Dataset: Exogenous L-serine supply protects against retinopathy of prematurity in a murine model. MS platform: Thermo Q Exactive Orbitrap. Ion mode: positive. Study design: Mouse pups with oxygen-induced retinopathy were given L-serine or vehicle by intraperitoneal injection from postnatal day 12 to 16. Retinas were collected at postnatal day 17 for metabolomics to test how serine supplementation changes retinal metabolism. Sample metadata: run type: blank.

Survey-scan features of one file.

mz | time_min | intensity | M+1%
122.1060 | 9.54 | 8.5e3 | -
74.1087 | 9.54 | 7.8e3 | -
127.1228 | 9.61 | 6.7e3 | -
251.0311 | 9.63 | 1.2e4 | -
176.9609 | 9.63 | 8.3e3 | -
275.9269 | 9.63 | 7.9e3 | -
124.1120 | 9.63 | 6.8e3 | -
244.1899 | 9.65 | 6.2e3 | -
279.1006 | 9.65 | 6.2e3 | -
320.2421 | 9.68 | 6.1e3 | -
166.1069 | 9.70 | 1.5e4 | -
146.9483 | 9.70 | 1.4e4 | -
121.0284 | 9.70 | 9.6e3 | -
114.1108 | 9.70 | 8.1e3 | -
74.0856 | 9.70 | 7.5e3 | -
196.0596 | 9.70 | 7.3e3 | -
171.0992 | 9.70 | 6.5e3 | -
210.9970 | 9.72 | 4.6e4 | -
167.0333 | 9.72 | 1.9e4 | -
226.9709 | 9.72 | 1.8e4 | -
87.0921 | 9.72 | 1.1e4 | -
189.0152 | 9.72 | 9.3e3 | -
248.9527 | 9.72 | 8.7e3 | -
387.1357 | 9.72 | 7.2e3 | -
299.2571 | 9.72 | 6.0e3 | -
248.1484 | 9.75 | 1.2e4 | -
232.9790 | 9.75 | 1.0e4 | -
153.0906 | 9.75 | 6.1e3 | -
333.0851 | 9.77 | 3.5e4 | -
355.0673 | 9.77 | 1.3e4 | -
138.0547 | 9.79 | 3.8e4 | -
184.1115 | 9.79 | 1.3e4 | -
122.0713 | 9.79 | 1.1e4 | -
150.0770 | 9.81 | 4.8e4 | -
77.0917 | 9.81 | 1.2e4 | -
156.1491 | 9.84 | 1.1e4 | -
429.1469 | 9.84 | 7.6e3 | -
265.0026 | 9.84 | 7.5e3 | -
259.1221 | 9.84 | 6.5e3 | -
127.0755 | 9.84 | 6.4e3 | -
196.8838 | 9.84 | 6.0e3 | -
135.1165 | 9.84 | 6.0e3 | -
245.0233 | 9.86 | 4.2e4 | -
121.0648 | 9.86 | 9.7e3 | -
145.0968 | 9.86 | 6.0e3 | -
119.0492 | 9.88 | 4.0e4 | -
118.0652 | 9.88 | 3.3e4 | -
95.0495 | 9.88 | 2.2e4 | -
226.0443 | 9.88 | 2.1e4 | -
242.0181 | 9.88 | 6.9e3 | -
78.9847 | 9.88 | 6.5e3 | -
447.3457 | 9.88 | 6.3e3 | -
147.0436 | 9.90 | 3.8e4 | -
145.0992 | 9.90 | 3.1e4 | -
174.0843 | 9.90 | 1.9e4 | -
204.0623 | 9.90 | 7.8e3 | -
373.1199 | 9.90 | 6.1e3 | -
130.0674 | 9.93 | 1.2e4 | -
222.0086 | 9.93 | 6.1e3 | -
78.9562 | 9.95 | 1.9e4 | -
164.9950 | 9.95 | 7.5e3 | -
84.7697 | 9.95 | 6.5e3 | -
300.8841 | 9.95 | 6.2e3 | -
400.8865 | 9.95 | 6.0e3 | -
148.0964 | 9.97 | 1.7e4 | -
175.0572 | 9.97 | 1.1e4 | -
144.1380 | 10.00 | 6.3e3 | -
173.0916 | 10.02 | 8.1e3 | -
78.3686 | 10.02 | 7.3e3 | -
160.0964 | 10.02 | 6.8e3 | -
88.4708 | 10.02 | 6.0e3 | -
236.1484 | 10.04 | 4.5e4 | -
240.0000 | 10.04 | 1.5e4 | -
241.0308 | 10.04 | 7.8e3 | -
144.9499 | 10.11 | 3.6e4 | -
288.2020 | 10.11 | 1.3e4 | -
122.0566 | 10.11 | 1.0e4 | -
233.0624 | 10.11 | 6.7e3 | -
222.1117 | 10.11 | 6.5e3 | -
89.0350 | 10.13 | 3.1e4 | -
178.1068 | 10.13 | 2.4e4 | -
130.0861 | 10.16 | 4.5e4 | -
229.1539 | 10.16 | 2.6e4 | -
146.9473 | 10.16 | 1.6e4 | -
185.1642 | 10.16 | 7.9e3 | -
177.0572 | 10.16 | 6.7e3 | -
73.0653 | 10.16 | 6.2e3 | -
392.0330 | 10.18 | 3.2e4 | -
448.0286 | 10.18 | 3.0e4 | -
386.0252 | 10.18 | 2.4e4 | -
468.0937 | 10.18 | 1.8e4 | -
408.0070 | 10.18 | 1.6e4 | -
227.1131 | 10.18 | 1.2e4 | -
349.0663 | 10.18 | 9.2e3 | -
225.0937 | 10.18 | 7.9e3 | -
427.0430 | 10.18 | 6.4e3 | -
243.2059 | 10.18 | 6.2e3 | -
470.0109 | 10.20 | 7.6e3 | -
127.1228 | 10.20 | 6.0e3 | -
388.3409 | 10.23 | 9.2e3 | -
